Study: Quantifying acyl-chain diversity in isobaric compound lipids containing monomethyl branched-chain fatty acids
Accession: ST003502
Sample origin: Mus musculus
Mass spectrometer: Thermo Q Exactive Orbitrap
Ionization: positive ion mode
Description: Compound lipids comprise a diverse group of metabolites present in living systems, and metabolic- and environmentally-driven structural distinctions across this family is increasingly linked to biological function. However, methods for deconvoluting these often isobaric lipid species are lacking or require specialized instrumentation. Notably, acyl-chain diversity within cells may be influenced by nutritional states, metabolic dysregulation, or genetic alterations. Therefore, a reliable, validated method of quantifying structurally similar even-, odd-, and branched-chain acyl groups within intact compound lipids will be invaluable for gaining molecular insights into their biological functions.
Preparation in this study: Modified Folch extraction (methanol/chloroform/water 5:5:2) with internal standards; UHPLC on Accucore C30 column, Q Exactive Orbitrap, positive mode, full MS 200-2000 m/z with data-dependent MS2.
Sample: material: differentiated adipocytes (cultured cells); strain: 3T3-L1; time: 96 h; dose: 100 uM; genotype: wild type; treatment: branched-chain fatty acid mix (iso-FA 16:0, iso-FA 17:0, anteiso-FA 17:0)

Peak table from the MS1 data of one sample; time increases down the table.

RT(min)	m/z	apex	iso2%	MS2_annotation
22.21	697.6161	4.7e6	-
22.21	674.5401	4.4e6	4
22.25	815.7001	1.7e7	14	SM 42:1;O2, C47H95N2O6P [M+H]+
22.25	837.6815	4.3e6	-
22.27	642.5663	2.8e7	10	C38H72O6 [M+NH4]+
22.31	630.6179	6.9e6	12	Cer 42:2;O2, C42H81NO3 [M+H-H2O]+
22.31	648.6284	6.3e6	12	Cer 42:2;O2, C42H81NO3 [M+H]+
22.32	713.5680	4.3e6	12
22.37	834.6788	6.3e6	14
22.37	812.6961	5.6e6	16	HexCer 42:1;O2, C48H93NO8 [M+H]+
22.41	708.6129	2.6e7	-	TG 40:2, C43H78O6 [M+NH4]+
22.41	604.6020	5.4e6	9	Cer 40:1;O2, C40H79NO3 [M+H-H2O]+
22.41	622.6125	4.3e6	10	Cer 40:1;O2, C40H79NO3 [M+H]+
22.43	710.6271	1.2e7	-
22.43	734.6284	1.1e7	-	TG 42:3, C45H80O6 [M+NH4]+
22.44	687.5522	1.0e7	-	C41H76O6 [M+Na]+
22.56	624.6282	3.8e6	10
22.57	682.5974	9.3e7	14	TG 38:1, C41H76O6 [M+NH4]+
22.57	688.5556	4.6e6	-
22.60	656.5820	7.0e7	11	C39H74O6 [M+NH4]+
22.60	661.5370	6.3e6	9
22.60	383.3149	4.6e6	3	C23H43O4+
22.60	712.6432	3.8e6	11
22.61	722.6287	1.9e7	-	TG 41:2, C44H80O6 [M+NH4]+
22.61	726.6590	3.7e6	12	C44H88NO6+
22.71	549.4875	4.3e6	-	C35H65O4+
22.71	838.7487	4.2e6	-
22.71	843.7039	3.7e6	15
22.73	748.6444	7.3e6	-	TG 43:3, C46H82O6 [M+NH4]+
22.77	696.6133	4.6e7	16	TG 39:1, C42H78O6 [M+NH4]+
22.77	670.5978	2.9e7	11	TG 37:0, C40H76O6 [M+NH4]+
22.77	701.5683	5.5e6	-
22.90	736.6445	4.4e7	20
22.90	741.5995	6.5e6	13
22.92	764.6709	6.4e6	-
22.96	710.6289	5.6e7	13	TG 40:1, C43H80O6 [M+NH4]+
22.96	715.5838	7.0e6	12
23.00	762.6599	3.2e7	-	TG 44:3, C47H84O6 [M+NH4]+
23.00	767.6151	4.8e6	14
23.06	632.6335	8.7e6	12	Cer 42:1;O2, C42H83NO3 [M+H-H2O]+
23.06	650.6441	8.2e6	11	Cer 42:1;O2, C42H83NO3 [M+H]+
23.07	788.6753	6.2e6	-	TG 46:4, C49H86O6 [M+NH4]+
23.10	684.6132	3.3e7	11	TG 38:0, C41H78O6 [M+NH4]+
23.12	492.4042	4.2e6	-	C30H54NO4+
23.15	699.5952	6.9e6	11
23.19	755.6152	5.3e6	15
23.20	750.6600	4.2e7	20	TG 43:2, C46H84O6 [M+NH4]+
23.20	776.6756	3.7e7	21	TG 45:3, C48H86O6 [M+NH4]+
23.20	781.6308	5.3e6	15
23.23	724.6445	4.8e7	14	TG 41:1, C44H82O6 [M+NH4]+
23.23	729.5995	4.9e6	15	C44H82NaO6+
23.29	698.6288	1.5e7	12	TG 39:0, C42H80O6 [M+NH4]+
23.35	802.6913	6.2e6	-	TG 47:4, C50H88O6 [M+NH4]+
23.35	814.6916	4.2e6	-	C51H92NO6+
23.42	795.6285	1.9e7	19
23.42	812.6544	1.6e7	16
23.42	817.6098	3.7e6	16
23.48	846.7537	6.7e6	-
23.48	519.4402	6.3e6	-	C33H59O4+
23.49	790.6914	3.0e8	18	TG 46:3, C49H88O6 [M+NH4]+
23.49	764.6758	1.7e8	16
23.49	795.6465	2.4e7	14
23.49	818.7198	1.3e7	-
23.49	860.7698	8.8e6	-
23.49	874.7851	6.1e6	20	C55H104NO6+
23.49	832.7383	5.7e6	-
23.51	769.6308	1.2e7	17
23.52	738.6601	8.7e7	14	TG 42:1, C45H84O6 [M+NH4]+
23.52	866.7225	8.6e6	32	TG 52:7, C55H92O6 [M+NH4]+
23.52	808.7368	4.5e6	-
23.54	743.6154	4.9e6	16
23.62	712.6444	1.6e7	13	TG 40:0, C43H82O6 [M+NH4]+
23.64	821.6620	6.3e6	16
23.65	816.7067	4.4e7	-
23.69	757.6310	5.5e6	13	C46H86NaO6+
23.72	892.7379	1.7e7	21	TG 54:8, C57H94O6 [M+NH4]+
23.74	866.7223	7.7e6	-	TG 52:7, C55H92O6 [M+NH4]+
23.77	809.6614	2.2e7	18
23.77	833.7413	7.0e6	-
23.77	888.8006	5.4e6	23
23.77	846.7536	5.3e6	-
23.78	804.7069	2.9e8	20	TG 47:3, C50H90O6 [M+NH4]+
23.78	874.7849	9.7e6	-
23.78	860.7691	7.7e6	-
23.78	533.4558	5.1e6	-
23.81	778.6914	2.7e8	17	TG 45:2, C48H88O6 [M+NH4]+
23.81	752.6757	9.8e7	14	TG 43:1, C46H86O6 [M+NH4]+
23.81	822.7524	4.7e6	-
23.81	507.4401	4.0e6	-	C32H59O4+
23.82	726.6600	1.6e7	13	TG 41:0, C44H84O6 [M+NH4]+
23.82	783.6462	1.5e7	16	C48H88O6 [M+Na]+
23.84	842.7221	1.7e7	-	TG 50:5, C53H92O6 [M+NH4]+
23.85	854.7223	5.0e6	-	C54H96NO6+
23.90	478.3886	8.6e6	-	C29H52NO4+
23.95	868.7380	3.2e7	24
23.95	830.7223	2.9e7	-	TG 49:4, C52H92O6 [M+NH4]+
23.95	873.6934	4.3e6	27
23.97	894.7537	8.3e6	39
23.98	771.6465	5.3e6	13	C47H88NaO6+
24.01	906.7543	5.0e6	30	C58H100NO6+
24.04	880.7378	1.1e7	-	TG 53:7, C56H94O6 [M+NH4]+
24.05	823.6768	5.9e7	18
24.05	888.8004	4.0e7	23
24.05	846.7498	3.1e7	-
24.05	874.7847	2.3e7	-
24.05	860.7695	1.2e7	-
24.05	1624.3672	4.2e6	70
24.07	818.7226	1.5e9	18
24.07	547.4714	4.5e7	-	C35H64O5 [M+H-H2O]+
24.07	902.8157	2.2e7	21	C57H108NO6+
24.07	839.6501	4.3e6	27
24.09	818.6579	5.6e6	-
24.12	792.7072	7.9e8	16
24.12	521.4558	1.6e7	8	C33H61O4+
24.12	1599.3549	4.1e6	-
24.14	766.6914	2.4e8	15	TG 44:1, C47H88O6 [M+NH4]+
24.14	862.7843	2.5e7	-
24.14	797.6618	2.5e7	16
24.14	848.7675	1.6e7	-
24.14	519.4402	5.3e6	-	C33H59O4+
24.15	837.7727	5.4e6	-
24.17	549.4871	5.5e6	-
24.18	868.7378	1.6e7	-
24.18	771.6462	5.6e6	-	C47H88NaO6+
24.19	844.7378	1.1e8	-	TG 50:4, C53H94O6 [M+NH4]+
24.19	740.6756	3.1e7	14
24.24	464.3729	4.8e6	-
24.25	849.6933	7.2e6	18
24.28	882.7532	1.4e7	-	C56H100NO6+
24.29	856.7379	1.6e7	-	C54H98NO6+
24.34	920.7694	1.0e7	25
24.38	832.7380	7.3e8	20
24.38	894.7538	3.1e7	-
24.38	902.8157	2.2e7	20	C57H108NO6+
24.38	860.7662	1.5e7	-
24.38	888.7999	1.3e7	-
24.38	916.8325	1.0e7	22	C58H110NO6+
24.38	874.7863	8.7e6	-
24.39	837.6924	3.1e7	19
24.41	561.4868	1.1e7	-
24.42	806.7229	1.3e9	17	TG 47:2, C50H92O6 [M+NH4]+
24.42	876.8004	4.0e7	-
24.42	535.4715	2.9e7	7	C34H63O4+
24.42	547.4713	1.7e7	-	C35H63O4+
24.42	868.7371	6.9e6	-	C55H94O6 [M+NH4]+
24.42	827.6540	3.6e6	26
24.43	811.6772	4.4e7	16	C50H92NaO6+
24.46	780.7071	3.7e8	15	TG 45:1, C48H90O6 [M+NH4]+
24.46	786.6652	5.8e6	-
24.46	509.4560	5.0e6	-
24.46	1600.3672	4.2e6	62
24.50	754.6911	4.9e7	16	TG 43:0, C46H88O6 [M+NH4]+
24.50	850.7836	1.7e7	18
24.50	836.7659	1.1e7	-
24.50	507.4404	4.0e6	-	C32H59O4+
24.52	858.7533	4.6e7	-	TG 51:4, C54H96O6 [M+NH4]+
24.52	785.6618	8.9e6	-
24.56	908.7693	1.5e7	-
24.60	922.7842	4.9e6	32	C59H104NO6+
24.65	870.7534	4.7e7	-
24.65	896.7692	3.3e7	24
24.65	799.6777	1.1e7	18
24.65	875.7101	4.2e6	-
24.65	841.6674	4.2e6	-
24.67	768.7071	4.1e7	16
24.70	851.7083	3.1e7	17
24.70	916.8317	3.0e7	23
24.70	874.7845	1.9e7	-
24.70	902.8163	1.7e7	-	C57H108NO6+
24.70	930.8476	1.5e7	27
24.70	888.8013	7.9e6	-	C56H106NO6+
24.72	846.7536	1.2e9	20	TG 50:3, C53H96O6 [M+NH4]+
24.72	575.5028	2.1e7	-
24.76	825.6923	3.4e7	17
24.76	1629.4010	4.3e6	-
24.77	820.7384	2.6e9	18	TG 48:2, C51H94O6 [M+NH4]+
24.77	549.4871	6.0e7	8	C35H65O4+
24.77	890.8160	4.1e7	-	C56H108NO6+
24.77	547.4715	3.0e7	-
24.80	794.7228	8.6e8	16
24.81	521.4560	1.5e7	-	C33H61O4+
24.83	884.7690	1.8e7	-
24.84	523.4720	1.2e7	11
24.86	768.7068	1.1e8	16
24.86	864.7996	2.2e7	-
24.86	850.7786	1.3e7	-
24.86	799.6774	1.1e7	-
24.87	872.7688	6.0e7	-
24.87	838.7824	5.1e6	-
24.88	870.7524	5.4e6	-
24.94	806.7228	2.6e7	-
24.94	818.7237	2.2e7	-
24.94	792.7065	1.4e7	-
24.94	780.7070	8.9e6	-
24.94	663.4538	3.8e6	-
24.94	766.6910	3.8e6	-
24.95	563.5026	2.9e7	7	C36H67O4+
24.95	855.6825	3.8e6	-
24.97	839.7080	3.2e7	19
25.02	782.7225	9.2e7	16	TG 45:0, C48H92O6 [M+NH4]+
25.04	930.8473	1.2e7	23
25.04	922.7850	9.5e6	-
25.04	888.7992	9.0e6	-
25.04	944.8620	5.6e6	34
25.05	860.7688	4.6e8	22	TG 51:3, C54H98O6 [M+NH4]+
25.05	865.7238	1.4e7	20
25.05	589.5180	3.8e6	-
25.07	575.5024	8.4e6	-
25.08	1657.4327	3.8e6	-
25.10	834.7538	1.5e9	18	TG 49:2, C52H96O6 [M+NH4]+
25.10	904.8313	3.9e7	-
25.10	561.4870	9.6e6	-
25.10	920.8554	4.9e6	-
25.11	896.7693	1.2e7	-	TG 54:6, C57H98O6 [M+NH4]+
25.14	808.7384	1.3e9	17
25.14	814.6969	9.7e6	-
25.15	535.4714	2.3e7	-	C34H63O4+
25.17	537.4875	1.6e7	9
25.17	808.8018	5.8e6	-
25.18	878.8156	3.3e7	21
25.19	523.4715	5.2e6	11	C33H63O4+
25.21	782.7227	1.9e8	14	TG 45:0, C48H92O6 [M+NH4]+
25.21	813.6928	2.0e7	-
25.21	887.7875	1.2e7	-
25.21	852.7990	8.8e6	19
25.21	509.4558	4.0e6	-	C32H61O4+
25.21	815.6988	3.7e6	-
25.24	936.8008	3.9e6	-	C60H102O6 [M+NH4]+
25.28	910.7848	1.1e7	-	TG 55:6, C58H100O6 [M+NH4]+
25.28	478.3884	5.3e6	-
25.29	924.8003	9.5e6	26	TG 56:6, C59H102O6 [M+NH4]+
25.35	893.8349	2.3e7	-
25.35	898.7845	2.2e7	-
25.35	827.7086	2.1e7	19
25.35	823.6752	4.5e6	-
25.35	1632.4286	4.3e6	66
25.36	886.7843	1.8e7	-	TG 53:4, C56H100O6 [M+NH4]+
25.38	796.7382	1.9e8	16	TG 46:0, C49H94O6 [M+NH4]+
25.38	879.7400	1.6e7	21
25.38	866.8147	6.5e6	22
25.38	916.8313	3.7e6	-
25.39	874.7845	5.3e8	21
25.39	944.8631	1.3e7	22
25.39	902.8145	8.7e6	-	C57H108NO6+
25.39	958.8784	6.3e6	-
25.39	930.8476	5.9e6	-
25.39	603.5338	3.9e6	-	C39H71O4+
25.40	821.7420	4.0e6	-
25.42	853.7238	3.7e7	15	C53H98O6 [M+Na]+
25.43	918.8470	3.6e7	-
25.45	848.7692	1.7e9	19	TG 50:2, C53H98O6 [M+NH4]+
25.45	575.5026	2.0e7	-
25.45	932.8626	1.7e7	20
25.46	577.5183	2.1e7	-
25.49	822.6498	4.4e6	-
25.50	1632.4274	4.6e6	53
25.50	843.6832	3.9e6	-
25.53	822.7540	2.4e9	17	TG 48:1, C51H96O6 [M+NH4]+
25.53	549.4870	7.5e7	-	C35H65O4+
25.53	892.8312	4.6e7	-
25.53	551.5031	3.6e7	7
25.53	827.7082	2.9e7	16	C51H96O6 [M+Na]+
25.53	879.8185	1.4e7	-
25.53	1627.4743	5.1e6	76
25.55	887.7878	1.1e7	-
25.55	912.7998	1.0e7	-	C58H102O6 [M+NH4]+
25.58	796.7382	4.2e8	16	TG 46:0, C49H94O6 [M+NH4]+
25.58	523.4713	1.8e7	7	C33H63O4+
25.58	866.8146	1.3e7	21
25.58	801.6941	4.6e6	19	C49H94NaO6+
25.59	880.8290	9.6e6	-
25.59	852.7981	9.0e6	14
25.62	947.8822	6.0e6	-
25.63	591.5340	7.9e6	10	C38H71O4+
25.63	869.7449	4.0e6	-
25.65	862.7848	7.3e8	20	TG 51:2, C54H100O6 [M+NH4]+
25.65	932.8629	1.9e7	-
25.69	1655.5069	3.8e6	66
25.70	836.7697	1.4e9	18	TG 49:1, C52H98O6 [M+NH4]+
25.70	906.8471	3.8e7	-
25.70	841.7241	2.5e7	19	C52H98NaO6+
25.72	820.7394	1.4e7	-	TG 48:2, C51H94O6 [M+NH4]+
25.72	834.7545	1.2e7	-
25.72	808.7378	9.7e6	-
25.72	846.7535	4.7e6	-
25.72	794.7220	3.9e6	-
25.72	806.7229	3.9e6	-
25.73	565.5188	1.3e7	11
25.76	810.7541	3.6e8	16
25.76	888.8002	1.1e8	28	TG 53:3, C56H102O6 [M+NH4]+
25.77	895.8492	5.4e6	-
25.77	815.7093	4.7e6	18
25.77	893.7578	3.9e6	24
25.79	946.8787	9.2e6	-
25.79	589.5184	4.6e6	-	C38H69O4+
25.80	867.7397	2.2e7	-
25.80	862.8723	4.4e6	16
25.81	926.8158	5.5e6	29	C59H108NO6+
25.87	563.5026	3.2e7	-	C36H67O4+
25.87	907.8505	2.4e7	-
25.87	820.7388	1.4e7	-	TG 48:2, C51H94O6 [M+NH4]+
25.87	834.7538	9.6e6	-
25.87	808.7367	6.5e6	-
25.87	846.7531	5.2e6	-
25.89	900.8003	1.5e7	-
25.90	806.7594	7.3e6	-	C51H96O5 [M+NH4]+
25.90	794.7222	4.9e6	-
25.90	806.7224	3.8e6	-
25.94	810.7541	5.4e8	16
25.94	537.4871	2.4e7	7	C34H65O4+
25.94	880.8309	2.1e7	22
25.94	866.8144	1.4e7	16
25.94	535.5078	6.6e6	-
25.96	815.7089	9.8e6	17
25.96	780.7429	4.5e6	20	C49H94O5 [M+NH4]+
26.04	855.7398	2.8e7	16
26.04	914.8158	7.1e6	-	C58H108NO6+
26.04	850.6994	5.1e6	-
26.04	1688.4918	4.0e6	79
26.08	907.7730	5.6e6	-
26.10	902.8160	1.2e8	24	TG 54:3, C57H104O6 [M+NH4]+
26.10	972.8943	3.9e6	-
26.13	894.8466	2.1e7	20
26.13	909.8655	6.8e6	9
26.14	824.7697	5.1e8	17
26.14	829.7247	7.4e6	19
26.14	603.5340	7.1e6	-	C39H71O4+
26.16	876.8005	6.7e8	21	TG 52:2, C55H102O6 [M+NH4]+
26.16	881.7553	2.1e7	19
26.16	946.8786	1.8e7	23
26.16	932.8628	1.1e7	-	C59H114NO6+
26.16	960.8942	1.0e7	24
26.16	905.8311	1.0e7	-
26.16	918.8475	6.0e6	-
26.21	850.8529	4.4e6	-
26.24	850.7852	1.4e9	19
26.24	577.5183	4.6e7	7	C37H69O4+
26.24	920.8627	4.5e7	-	C58H114NO6+
26.24	855.7396	2.8e7	18
26.24	934.8784	2.5e7	22
26.24	907.8502	1.6e7	-
26.27	882.7913	3.6e6	-
26.28	820.7752	4.6e6	-
26.28	549.4872	4.4e6	-	C35H65O4+
26.30	824.7047	4.3e6	-
26.30	914.8156	4.2e6	-	TG 55:4, C58H104O6 [M+NH4]+
26.31	551.5026	6.1e7	7
26.33	824.7697	1.0e9	17
26.33	894.8468	3.7e7	20
26.33	829.7243	1.2e7	21
26.34	881.8346	1.2e7	-
26.36	890.8158	1.8e8	24	TG 53:2, C56H104O6 [M+NH4]+
26.36	794.7588	5.6e6	15	C50H96O5 [M+NH4]+
26.37	836.7687	8.2e6	-
26.37	895.7726	8.1e6	-
26.37	918.8441	4.6e6	-
26.41	948.8940	1.5e7	26
26.41	893.8316	1.5e7	-
26.41	806.7588	4.2e6	-	C51H100NO5+
26.43	864.8007	7.7e8	20	TG 51:1, C54H102O6 [M+NH4]+
26.43	934.8785	2.8e7	24
26.43	869.7551	2.1e7	18	C54H102O6 [M+Na]+
26.43	591.5339	1.2e7	11
26.46	822.7537	1.3e7	-
26.46	820.7385	1.0e7	-
26.46	848.7690	8.4e6	-
26.46	834.7539	6.3e6	-	C52H96O6 [M+NH4]+
26.46	862.7850	5.0e6	-
26.46	808.7374	4.9e6	-
26.46	794.7215	4.3e6	-
26.47	916.8314	1.1e7	-	C58H110NO6+
26.51	838.7854	5.8e8	18	TG 49:0, C52H100O6 [M+NH4]+
26.51	565.5183	2.3e7	8	C36H69O4+
26.51	908.8626	2.3e7	21	C57H114NO6+
26.51	922.8776	1.4e7	22
26.51	843.7401	1.3e7	22
26.56	884.8067	5.2e6	21
26.61	878.8160	2.2e8	21	TG 52:1, C55H104O6 [M+NH4]+
26.61	962.9093	4.5e6	23
26.63	883.7711	8.5e6	14
26.64	834.7906	1.3e7	-	C53H100O5 [M+NH4]+
26.69	563.5391	5.4e6	-
26.70	852.8007	2.5e8	19
26.70	822.7534	2.5e7	-
26.70	820.7383	2.1e7	-
26.70	848.7692	1.8e7	-	TG 50:2, C53H98O6 [M+NH4]+
26.70	836.7689	1.7e7	-
26.70	834.7539	1.3e7	-
26.70	808.7378	9.1e6	-
26.70	862.7839	7.9e6	-
26.70	794.7224	7.1e6	-
26.70	846.7539	6.9e6	-
26.70	857.7559	6.8e6	19
26.70	806.7224	5.9e6	-
26.70	818.7233	5.3e6	-
26.70	810.7504	4.7e6	-
26.70	792.7068	4.1e6	-
26.70	796.7369	4.1e6	11
26.76	808.7745	2.4e7	18	C51H98O5 [M+NH4]+
26.76	535.5080	1.5e7	-
